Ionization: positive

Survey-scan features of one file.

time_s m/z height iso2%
863 101.015 1.3e1 -
863 685.132 1.4e1 -
863 101.512 1.3e1 -
864 100.020 1.7e1 -
864 582.242 1.6e1 -
864 101.011 1.2e1 -
864 485.300 5.1e1 -
864 145.959 2.2e1 -
864 634.645 9.1e0 -
865 540.208 3.7e1 -
865 658.523 1.0e1 -
865 117.967 1.2e1 -
865 149.031 1.2e1 -
867 271.108 3.9e1 -
867 100.017 1.7e1 -
867 302.989 5.7e1 -
867 369.201 2.0e1 -
867 166.003 1.5e1 -
868 138.984 1.4e1 -
868 101.510 9.1e0 -
868 243.895 5.6e1 -
868 145.963 2.3e1 -
868 968.565 2.0e1 -
868 614.502 8.1e0 -
869 286.918 1.2e1 -
869 482.470 1.1e1 -
869 513.235 9.1e0 -
869 101.073 2.4e1 -
869 576.573 1.1e1 -
869 399.323 1.1e1 -
869 271.607 9.1e0 -
870 639.127 2.0e1 -
870 685.145 1.7e1 -
870 144.991 1.4e1 -
870 506.492 1.4e1 -
870 526.458 1.0e1 -
870 543.208 2.9e1 -
870 540.564 1.3e1 -
870 326.169 9.1e0 -
871 271.104 3.5e1 -
871 156.997 8.2e0 -
871 485.304 5.3e1 -
871 141.986 3.8e1 -
871 290.619 2.8e1 -
872 508.506 1.2e1 -
872 101.514 1.1e1 -
872 610.639 9.1e0 -
872 987.522 8.1e0 -
873 141.004 4.6e1 -
873 101.016 9.1e0 -
874 546.520 1.0e1 -
874 450.286 8.3e0 -
874 257.276 4.4e1 -
874 291.621 2.6e1 -
874 101.511 8.1e0 -
875 138.984 9.3e0 -
875 182.195 9.1e0 -
875 101.076 2.7e1 -
875 580.230 1.5e1 -
875 606.611 1.4e1 -
875 490.460 1.0e1 -
875 478.440 1.0e1 -
875 578.575 1.0e1 -
876 449.275 5.0e1 -
876 182.971 4.4e1 -
876 543.217 3.3e1 -
876 352.333 1.7e1 -
876 508.273 1.6e1 -
876 967.565 2.7e1 -
877 113.968 1.2e1 -
877 140.998 3.6e1 -
877 591.569 9.1e0 -
878 271.113 2.8e1 -
878 466.424 1.3e1 -
878 313.919 1.2e1 -
878 417.261 1.0e1 -
878 102.090 1.0e1 -
878 302.984 4.7e1 -
878 636.304 2.8e1 -
878 584.485 2.2e1 -
878 102.133 1.1e1 -
879 682.383 4.8e1 13
879 721.377 2.0e1 -
879 668.363 1.8e1 -
879 142.996 1.4e1 -
879 389.159 1.0e1 -
879 658.526 8.1e0 -
879 655.346 3.5e1 -
879 186.986 2.3e1 -
879 578.210 1.7e1 -
879 590.573 1.2e1 -
880 483.285 3.5e1 -
880 542.222 2.4e1 -
880 378.358 1.2e1 -
880 656.341 1.2e1 -
880 284.925 2.1e1 -
880 312.271 1.9e1 -
880 100.017 1.7e1 -
880 368.632 1.5e1 -
880 286.920 1.2e1 -
